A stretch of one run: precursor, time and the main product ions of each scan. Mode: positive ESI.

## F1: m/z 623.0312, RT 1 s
x = np.array([623.031,558.016,541.007,540.005,477.986,475.990,455.983,415.968,413.971,393.964])
y = np.array([100,30,11,90,34,19,17,12,13,21])

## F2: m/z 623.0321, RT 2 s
x = np.array([623.031,558.016,541.006,540.004,477.986,475.991,455.983,415.967,393.964,331.944])
y = np.array([100,29,11,90,35,20,18,12,20,11])

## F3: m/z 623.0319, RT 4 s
x = np.array([623.032,558.016,540.004,477.986,475.990,455.983,415.967,413.972,393.964,331.944])
y = np.array([100,26,82,32,17,15,11,11,17,9])

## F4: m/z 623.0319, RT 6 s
x = np.array([623.032,558.016,541.006,540.004,477.986,475.991,455.984,415.968,413.971,393.964])
y = np.array([100,28,11,92,34,20,17,12,14,20])

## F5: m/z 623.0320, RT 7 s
x = np.array([623.032,558.016,541.006,540.004,477.986,475.990,455.983,415.967,413.971,393.964])
y = np.array([100,29,10,83,33,20,18,11,12,21])

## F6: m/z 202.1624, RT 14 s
x = np.array([202.162,123.091,103.066,102.063,95.057,85.033,84.049,81.037,79.020,62.025])
y = np.array([31,12,4,100,6,9,22,9,5,8])

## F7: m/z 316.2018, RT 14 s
x = np.array([316.201,216.106,176.072,159.043,128.081,123.091,115.012,103.066,102.063,81.038])
y = np.array([48,100,26,45,19,38,21,11,88,10])

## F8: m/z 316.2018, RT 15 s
x = np.array([316.201,216.106,176.070,159.044,123.091,115.012,102.063,99.015,84.050,81.037])
y = np.array([38,80,10,40,38,26,100,16,14,14])

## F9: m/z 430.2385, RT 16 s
x = np.array([430.240,242.122,217.110,216.107,176.072,159.044,123.091,115.012,102.063,99.015])
y = np.array([11,6,15,100,5,38,15,12,6,5])

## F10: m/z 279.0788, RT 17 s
x = np.array([279.078,213.097,204.026,186.014,155.989,125.064,124.061,122.045,108.017,92.019])
y = np.array([12,21,58,31,51,7,100,10,60,26])

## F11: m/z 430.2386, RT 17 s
x = np.array([430.240,242.124,217.109,216.106,176.072,159.044,123.091,115.012,102.063,99.016])
y = np.array([10,7,11,100,6,36,15,12,7,7])

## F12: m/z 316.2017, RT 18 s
x = np.array([316.204,216.107,176.071,159.043,128.082,123.090,115.012,102.062,84.051,81.039])
y = np.array([30,60,11,21,10,41,16,100,12,10])

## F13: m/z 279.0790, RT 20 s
x = np.array([279.079,213.097,204.027,186.014,155.989,124.061,122.045,108.017,95.031,92.019])
y = np.array([8,21,46,21,38,100,10,64,6,26])

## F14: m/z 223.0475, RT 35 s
x = np.array([210.994,209.999,208.993,208.019,207.014,192.977,191.983,190.982,169.014,151.002])
y = np.array([13,21,100,10,80,10,13,64,23,16])

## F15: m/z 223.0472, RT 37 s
x = np.array([210.992,209.999,208.996,207.014,190.983,131.924])
y = np.array([16,19,95,100,87,13])

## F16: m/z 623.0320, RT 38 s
x = np.array([623.032,558.015,540.005,477.986,475.991,455.983,415.967,413.972,393.964,331.945])
y = np.array([100,27,85,34,20,18,12,13,20,11])

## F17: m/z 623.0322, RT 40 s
x = np.array([623.032,558.015,540.005,477.986,475.991,455.985,415.967,413.972,393.965,331.945])
y = np.array([100,29,90,37,23,17,14,14,21,12])

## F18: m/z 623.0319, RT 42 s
x = np.array([623.032,558.016,540.004,477.986,475.990,455.983,415.967,413.972,393.964,331.945])
y = np.array([100,28,87,33,21,17,12,13,20,10])

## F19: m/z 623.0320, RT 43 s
x = np.array([623.032,558.015,540.004,477.986,475.991,455.984,415.967,413.971,393.964,331.945])
y = np.array([100,29,89,36,21,19,13,13,21,11])

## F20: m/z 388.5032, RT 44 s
x = np.array([386.260,149.000,143.073,115.934])
y = np.array([20,100,7,7])

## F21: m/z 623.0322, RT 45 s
x = np.array([623.032,558.016,540.005,477.986,475.991,455.984,415.966,413.971,393.965,331.944])
y = np.array([100,31,92,34,23,19,13,13,21,11])

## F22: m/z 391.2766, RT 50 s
x = np.array([377.257,376.253,358.247,327.152,292.189,265.091,167.017,150.005,149.000,121.007])
y = np.array([6,71,4,4,6,4,4,18,100,5])

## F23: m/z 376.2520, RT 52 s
x = np.array([376.251,303.178,302.175,293.175,292.190,275.162,218.114,209.111,184.112,166.099])
y = np.array([100,3,19,8,16,5,4,6,2,2])

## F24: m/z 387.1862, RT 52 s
x = np.array([387.184,332.124,331.121,275.057,231.062,227.030,174.995,148.999,101.030,83.019])
y = np.array([11,18,100,17,10,5,63,9,5,5])

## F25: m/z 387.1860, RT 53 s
x = np.array([332.123,331.122,275.058,231.061,227.031,193.011,176.000,174.996,149.000,147.094])
y = np.array([7,54,10,14,8,12,5,100,15,6])

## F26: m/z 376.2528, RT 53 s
x = np.array([376.252,374.255,358.243,303.177,302.175,293.174,292.190,275.162,209.113,166.100])
y = np.array([100,4,4,4,14,12,13,3,6,2])

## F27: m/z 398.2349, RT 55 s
x = np.array([398.235,393.963,316.973,245.923,133.946,131.950,116.935,115.933,113.938,74.901])
y = np.array([100,2,2,1,8,2,2,14,4,2])

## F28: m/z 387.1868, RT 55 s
x = np.array([332.125,331.121,329.190,275.055,232.067,231.061,227.029,176.000,174.996,149.000])
y = np.array([6,48,5,18,5,8,8,6,100,14])

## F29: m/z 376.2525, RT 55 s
x = np.array([376.252,374.257,331.212,302.176,293.180,292.194,275.166,166.101,148.990,130.976])
y = np.array([100,11,8,24,13,17,6,6,9,6])

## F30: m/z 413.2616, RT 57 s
x = np.array([413.261,301.127,135.056,120.061,119.059,107.057,104.033])
y = np.array([3,5,10,7,100,11,3])

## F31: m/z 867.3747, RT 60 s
x = np.array([622.032,455.161,454.166,453.164,438.193,437.186])
y = np.array([6,13,35,100,3,5])

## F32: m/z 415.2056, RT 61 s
x = np.array([413.259,135.056,120.063,119.059,107.057,91.024])
y = np.array([3,12,13,100,11,5])

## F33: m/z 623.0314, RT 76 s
x = np.array([623.031,558.015,540.004,477.986,475.990,455.983,415.967,413.972,393.964,331.945])
y = np.array([100,29,90,35,19,18,13,13,19,11])

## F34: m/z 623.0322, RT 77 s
x = np.array([623.032,558.015,540.004,477.986,475.990,455.983,415.967,413.971,393.964,331.945])
y = np.array([100,29,89,34,21,17,13,14,19,11])

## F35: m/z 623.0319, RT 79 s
x = np.array([623.032,558.015,541.005,540.004,477.986,475.990,455.984,415.966,413.972,393.965])
y = np.array([100,29,10,88,32,21,16,12,13,18])

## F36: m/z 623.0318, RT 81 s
x = np.array([623.031,558.016,540.004,477.986,475.990,455.983,415.968,413.971,393.964,331.944])
y = np.array([100,30,93,36,20,18,13,12,20,11])

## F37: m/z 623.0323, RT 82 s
x = np.array([623.032,558.016,540.004,477.986,475.990,455.983,415.967,413.971,393.964,331.945])
y = np.array([100,27,85,31,20,18,11,11,18,10])

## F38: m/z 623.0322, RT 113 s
x = np.array([623.033,558.015,541.008,540.004,477.986,475.990,455.984,415.967,413.971,393.965])
y = np.array([100,30,11,92,38,22,19,13,14,21])

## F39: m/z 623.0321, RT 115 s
x = np.array([623.032,558.015,541.006,540.005,477.986,475.990,455.983,415.966,413.972,393.964])
y = np.array([100,27,10,87,34,20,16,11,12,18])

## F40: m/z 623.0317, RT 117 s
x = np.array([623.032,558.016,540.004,477.986,475.990,455.984,415.967,413.971,393.965,331.945])
y = np.array([100,32,94,36,20,16,14,13,22,11])

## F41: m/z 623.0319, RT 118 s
x = np.array([623.031,558.015,540.004,477.986,475.991,455.984,415.967,413.972,393.965,331.944])
y = np.array([100,28,84,33,18,15,11,11,19,10])

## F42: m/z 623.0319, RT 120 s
x = np.array([623.031,558.016,540.004,477.985,475.990,455.984,415.967,413.972,393.965,331.944])
y = np.array([100,29,89,34,19,16,13,13,20,11])

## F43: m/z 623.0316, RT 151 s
x = np.array([623.031,558.015,540.004,477.985,475.990,455.983,415.967,413.971,393.965,331.944])
y = np.array([100,29,93,35,19,18,12,12,20,12])

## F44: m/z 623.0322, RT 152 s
x = np.array([623.032,558.015,541.008,540.004,477.985,475.990,455.984,415.967,413.971,393.964])
y = np.array([100,29,11,91,35,21,18,13,15,20])

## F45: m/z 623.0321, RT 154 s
x = np.array([623.032,558.015,541.007,540.004,477.986,475.990,455.984,415.967,413.972,393.965])
y = np.array([100,29,11,86,33,19,17,11,12,19])

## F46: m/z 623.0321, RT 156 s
x = np.array([623.032,558.014,540.004,477.986,475.989,455.982,415.967,413.971,393.964,331.945])
y = np.array([100,27,86,35,19,18,13,12,20,10])

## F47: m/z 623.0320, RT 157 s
x = np.array([623.031,558.015,540.004,477.985,475.990,455.984,415.967,413.971,393.964,331.944])
y = np.array([100,28,87,33,18,16,12,12,19,11])

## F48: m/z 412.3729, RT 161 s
x = np.array([412.370,394.361,313.287,312.277,273.251,272.245,256.219,255.218,211.189,102.062])
y = np.array([40,6,13,100,8,6,17,62,7,13])

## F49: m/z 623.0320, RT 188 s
x = np.array([623.032,558.015,541.007,540.005,477.985,475.990,455.983,415.966,413.971,393.964])
y = np.array([100,31,11,89,34,19,18,13,12,22])

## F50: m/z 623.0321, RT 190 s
x = np.array([623.032,558.015,540.004,477.986,475.990,455.983,415.967,413.971,393.964,331.944])
y = np.array([100,30,93,36,22,18,13,15,23,12])

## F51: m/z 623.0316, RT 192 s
x = np.array([623.032,558.015,540.005,477.987,475.991,455.983,415.967,413.971,393.964,331.944])
y = np.array([100,29,82,34,19,18,12,14,21,11])

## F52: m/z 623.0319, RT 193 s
x = np.array([623.032,558.016,540.004,477.986,475.990,455.984,415.968,413.972,393.964,331.945])
y = np.array([100,29,93,38,24,19,13,13,22,13])

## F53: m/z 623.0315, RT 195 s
x = np.array([623.032,558.016,540.004,477.986,475.991,455.983,415.968,413.972,393.965,331.944])
y = np.array([100,29,86,34,18,17,10,12,18,10])

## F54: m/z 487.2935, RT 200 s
x = np.array([431.233,377.167,376.168,375.166,337.109,321.101,320.103,319.100,264.037,263.034])
y = np.array([6,4,31,100,2,2,12,66,8,33])

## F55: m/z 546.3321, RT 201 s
x = np.array([509.278,487.296,432.231,431.230,393.173,376.167,375.165,320.103,319.099,263.036])
y = np.array([17,11,6,33,3,23,100,8,35,5])

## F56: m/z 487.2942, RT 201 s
x = np.array([432.234,431.230,377.170,376.168,375.165,337.110,320.103,319.100,264.038,263.034])
y = np.array([3,10,3,26,100,3,17,74,6,45])

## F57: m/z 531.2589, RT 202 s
x = np.array([531.260,432.229,431.227,376.165,375.164,319.100,263.031])
y = np.array([100,2,3,4,13,5,2])

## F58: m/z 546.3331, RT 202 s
x = np.array([509.273,487.292,432.234,431.229,377.172,376.168,375.164,320.100,319.099,263.034])
y = np.array([14,14,8,28,4,23,100,5,32,6])

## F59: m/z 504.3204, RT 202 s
x = np.array([487.299,453.211,432.231,431.229,377.169,376.167,375.165,320.107,319.101,263.030])
y = np.array([7,6,9,33,4,13,100,5,35,8])

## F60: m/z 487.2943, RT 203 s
x = np.array([432.229,431.229,393.175,377.170,376.169,375.165,320.103,319.100,264.039,263.034])
y = np.array([3,11,3,6,24,100,16,84,5,50])

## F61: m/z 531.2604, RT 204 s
x = np.array([531.260,488.297,431.225,376.167,375.162,320.103,319.098,263.034])
y = np.array([100,2,3,6,13,2,4,2])

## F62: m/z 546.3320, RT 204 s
x = np.array([509.278,488.302,487.295,432.235,431.230,376.168,375.165,320.106,319.099,263.034])
y = np.array([12,3,11,10,28,28,100,5,30,7])

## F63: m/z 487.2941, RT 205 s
x = np.array([432.233,431.229,377.168,376.167,375.165,337.112,320.101,319.099,264.038,263.034])
y = np.array([3,12,4,24,100,4,16,94,9,53])

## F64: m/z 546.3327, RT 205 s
x = np.array([509.276,493.999,487.295,432.229,431.232,376.168,375.166,320.102,319.100,263.033])
y = np.array([16,6,10,12,36,30,100,7,36,7])

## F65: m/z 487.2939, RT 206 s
x = np.array([432.229,431.226,393.176,376.167,375.166,337.111,320.103,319.100,264.037,263.034])
y = np.array([5,15,2,19,100,3,22,92,5,48])

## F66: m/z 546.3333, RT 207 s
x = np.array([509.275,494.003,487.293,432.233,431.227,377.170,376.167,375.166,320.106,319.100])
y = np.array([6,10,17,11,37,6,18,100,6,43])

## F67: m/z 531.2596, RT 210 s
x = np.array([531.260,375.165,319.101])
y = np.array([100,12,4])

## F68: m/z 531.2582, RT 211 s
x = np.array([531.259,431.229,376.169,375.169,319.095])
y = np.array([100,3,4,12,6])

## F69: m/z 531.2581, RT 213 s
x = np.array([531.259,376.164,375.163,319.104])
y = np.array([100,7,14,5])

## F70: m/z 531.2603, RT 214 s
x = np.array([531.258,431.232,376.170,375.164,319.102,263.034])
y = np.array([100,7,3,15,5,5])

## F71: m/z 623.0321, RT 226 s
x = np.array([623.032,558.015,540.005,477.986,475.991,455.984,415.967,413.972,393.964,331.945])
y = np.array([100,29,86,31,20,16,11,12,20,11])

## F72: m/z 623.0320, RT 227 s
x = np.array([623.031,558.015,541.007,540.004,477.986,475.990,455.983,415.967,413.971,393.964])
y = np.array([100,30,11,91,35,22,18,13,14,22])

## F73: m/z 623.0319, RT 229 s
x = np.array([623.031,558.016,540.004,477.986,475.991,455.984,415.967,413.972,393.964,331.945])
y = np.array([100,31,92,35,21,19,13,13,21,12])

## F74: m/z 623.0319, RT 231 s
x = np.array([623.032,558.016,540.005,477.986,475.990,455.984,415.967,413.972,393.965,331.944])
y = np.array([100,28,87,34,22,17,11,14,21,11])

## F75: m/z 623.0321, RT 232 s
x = np.array([623.032,558.015,540.004,477.985,475.991,455.984,415.967,413.972,393.965,331.945])
y = np.array([100,27,89,34,21,17,12,13,21,11])

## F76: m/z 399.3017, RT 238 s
x = np.array([399.302,311.938,133.945,115.932,105.042])
y = np.array([100,3,6,7,4])

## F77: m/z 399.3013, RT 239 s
x = np.array([399.301,115.932])
y = np.array([100,9])

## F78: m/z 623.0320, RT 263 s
x = np.array([623.032,558.015,540.004,477.985,475.990,455.984,415.968,413.971,393.964,331.944])
y = np.array([100,33,95,36,21,18,14,14,22,11])

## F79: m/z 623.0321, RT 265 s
x = np.array([623.032,558.015,540.004,477.986,475.991,455.983,415.967,413.971,393.964,331.945])
y = np.array([100,31,94,37,22,20,12,15,22,13])

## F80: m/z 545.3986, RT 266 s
x = np.array([545.401,493.995,251.117])
y = np.array([100,8,5])

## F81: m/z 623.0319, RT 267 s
x = np.array([623.032,558.016,540.005,477.986,475.990,455.983,415.968,413.972,393.965,331.945])
y = np.array([100,28,90,36,20,19,12,13,21,11])

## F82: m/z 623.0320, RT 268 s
x = np.array([623.032,558.016,540.004,477.985,475.991,455.984,415.966,413.973,393.965,331.945])
y = np.array([100,30,89,34,21,17,11,12,20,11])

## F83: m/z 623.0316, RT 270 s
x = np.array([623.032,558.015,540.004,477.986,475.990,455.984,415.967,413.971,393.964,331.944])
y = np.array([100,29,85,34,19,17,11,12,21,11])

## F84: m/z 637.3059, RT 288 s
x = np.array([637.306,583.247,582.246,581.242,526.182,525.178,469.112,393.080,337.015,147.094])
y = np.array([30,7,34,100,12,40,8,39,33,8])

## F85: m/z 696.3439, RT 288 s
x = np.array([660.292,659.289,638.310,637.305,583.246,582.245,581.243,526.182,525.179,393.079])
y = np.array([20,100,14,35,4,12,46,4,12,5])

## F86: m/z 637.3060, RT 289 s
x = np.array([637.305,582.245,581.242,526.182,525.179,469.114,394.084,393.080,337.015,147.094])
y = np.array([30,35,100,12,41,8,7,39,34,8])

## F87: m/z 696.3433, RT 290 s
x = np.array([660.292,659.288,638.309,637.306,582.245,581.242,526.184,525.179,393.080,337.015])
y = np.array([20,100,13,39,18,48,4,13,8,4])

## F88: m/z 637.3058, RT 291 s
x = np.array([637.305,582.245,581.242,526.182,525.178,469.114,394.084,393.080,337.015,147.094])
y = np.array([29,33,100,12,43,9,7,40,38,8])

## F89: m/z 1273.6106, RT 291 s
x = np.array([639.312,638.309,637.306,583.250,582.246,581.242,525.178])
y = np.array([8,37,100,2,12,44,4])

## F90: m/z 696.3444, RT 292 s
x = np.array([660.292,659.288,638.307,637.305,582.245,581.242,526.182,525.177,393.081,337.014])
y = np.array([19,100,12,34,17,50,3,14,8,5])

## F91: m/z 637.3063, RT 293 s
x = np.array([637.305,582.245,581.242,526.181,525.178,469.114,394.083,393.080,337.015,147.094])
y = np.array([28,33,100,12,42,9,7,39,37,8])

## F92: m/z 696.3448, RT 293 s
x = np.array([660.292,659.289,638.309,637.306,582.246,581.242,526.179,525.179,393.081,337.015])
y = np.array([18,100,13,35,15,51,3,11,7,4])

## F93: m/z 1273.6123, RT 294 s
x = np.array([659.286,639.311,638.309,637.306,582.246,581.243,525.177])
y = np.array([2,8,40,100,12,42,4])

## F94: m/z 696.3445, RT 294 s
x = np.array([660.293,659.288,638.311,637.305,582.246,581.242,526.183,525.180,393.082,337.015])
y = np.array([19,100,12,31,16,46,4,12,8,8])

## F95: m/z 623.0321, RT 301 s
x = np.array([623.032,558.015,540.004,477.986,475.991,455.983,415.968,413.971,393.965,331.945])
y = np.array([100,28,88,35,20,18,12,11,20,11])

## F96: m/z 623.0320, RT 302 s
x = np.array([623.032,558.016,541.007,540.004,477.986,475.990,455.983,415.967,413.972,393.964])
y = np.array([100,28,11,85,36,20,18,12,12,18])

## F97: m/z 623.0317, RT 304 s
x = np.array([623.032,558.016,541.007,540.004,477.986,475.991,455.984,415.967,413.971,393.965])
y = np.array([100,28,10,81,32,18,16,11,12,17])

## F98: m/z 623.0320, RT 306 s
x = np.array([623.032,558.015,541.007,540.005,477.986,475.990,455.983,415.967,413.972,393.964])
y = np.array([100,29,10,91,32,21,18,11,12,21])

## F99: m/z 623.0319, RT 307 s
x = np.array([623.032,558.016,541.006,540.004,477.986,475.990,455.984,415.966,413.971,393.963])
y = np.array([100,28,11,93,35,22,19,10,14,21])

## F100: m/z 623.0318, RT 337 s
x = np.array([623.032,558.016,540.004,477.986,475.989,455.983,415.967,413.972,393.965,331.946])
y = np.array([100,30,90,33,17,17,11,14,20,11])

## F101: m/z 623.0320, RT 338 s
x = np.array([623.032,558.016,541.008,540.005,477.986,475.990,455.983,415.967,413.971,393.964])
y = np.array([100,28,11,86,34,20,18,11,10,20])

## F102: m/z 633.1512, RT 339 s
x = np.array([633.149,357.063,356.059,355.058,301.051,300.052,299.048,225.046,224.051,223.048])
y = np.array([100,16,9,10,9,8,11,12,6,12])

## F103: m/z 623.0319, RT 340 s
x = np.array([623.032,558.015,540.004,477.986,475.990,455.983,415.966,413.971,393.964,331.945])
y = np.array([100,31,88,34,19,17,13,13,20,10])

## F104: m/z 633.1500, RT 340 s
x = np.array([633.150,361.023,358.061,357.061,356.064,355.061,299.051,287.000,225.045,223.047])
y = np.array([100,7,8,18,9,10,7,6,7,8])

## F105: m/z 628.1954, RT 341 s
x = np.array([371.093,359.020,357.058,356.061,355.062,299.050,284.997,281.040,225.027,223.047])
y = np.array([17,19,25,36,100,49,31,16,24,50])

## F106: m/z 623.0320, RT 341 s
x = np.array([623.031,558.016,541.007,540.004,477.985,475.991,455.984,415.967,413.971,393.964])
y = np.array([100,29,10,85,32,19,18,13,12,18])

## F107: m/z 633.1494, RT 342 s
x = np.array([633.150,361.019,358.060,357.062,356.065,355.063,301.048,299.049,286.996,223.048])
y = np.array([100,5,7,17,9,8,6,6,7,7])

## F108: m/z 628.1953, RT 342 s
x = np.array([371.094,359.021,357.057,356.064,355.061,299.049,284.999,281.039,225.029,223.048])
y = np.array([20,21,22,28,100,47,40,23,21,52])

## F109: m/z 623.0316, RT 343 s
x = np.array([623.031,558.015,540.004,477.985,475.990,455.983,415.967,413.971,393.964,331.944])
y = np.array([100,27,81,31,18,17,11,13,19,10])

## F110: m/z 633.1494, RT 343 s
x = np.array([633.150,358.061,357.060,356.062,355.059,301.050,300.052,299.052,286.994,223.047])
y = np.array([100,5,21,7,9,9,6,6,5,10])

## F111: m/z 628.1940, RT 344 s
x = np.array([371.092,359.021,357.059,356.063,355.061,299.050,284.998,225.026,224.048,223.047])
y = np.array([18,20,21,33,100,52,26,26,18,54])

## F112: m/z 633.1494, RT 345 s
x = np.array([633.151,357.060,356.063,355.063,300.052,286.993,284.997,225.027,224.046,223.045])
y = np.array([100,11,9,6,4,6,6,5,6,7])

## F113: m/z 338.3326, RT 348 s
x = np.array([338.332,336.183,257.256,256.251,186.168,134.073,109.074,95.055])
y = np.array([16,6,13,100,4,11,5,4])

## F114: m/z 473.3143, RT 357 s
x = np.array([473.315,418.252,417.249,362.186,361.185,306.125,305.121,250.056,249.051,147.094])
y = np.array([4,9,21,32,100,10,59,6,30,3])

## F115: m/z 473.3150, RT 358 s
x = np.array([471.317,418.254,417.250,415.271,413.254,362.190,361.185,306.123,305.119,249.054])
y = np.array([4,7,23,4,5,32,100,12,74,31])

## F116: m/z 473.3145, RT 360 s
x = np.array([473.317,418.247,417.249,363.191,362.188,361.185,306.124,305.120,250.063,249.055])
y = np.array([4,3,19,3,26,100,9,60,3,31])

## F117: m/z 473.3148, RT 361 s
x = np.array([473.320,417.250,362.188,361.185,306.120,305.120,250.057,249.054,184.870])
y = np.array([5,17,30,100,12,75,6,37,7])

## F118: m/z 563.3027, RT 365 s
x = np.array([563.301,561.382,561.302,536.311,535.306,447.218,435.258,156.114,124.996])
y = np.array([100,6,4,10,9,4,4,4,4])

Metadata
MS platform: impact HD
Run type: pooled QC
Title: Moorena bouillonii extracts
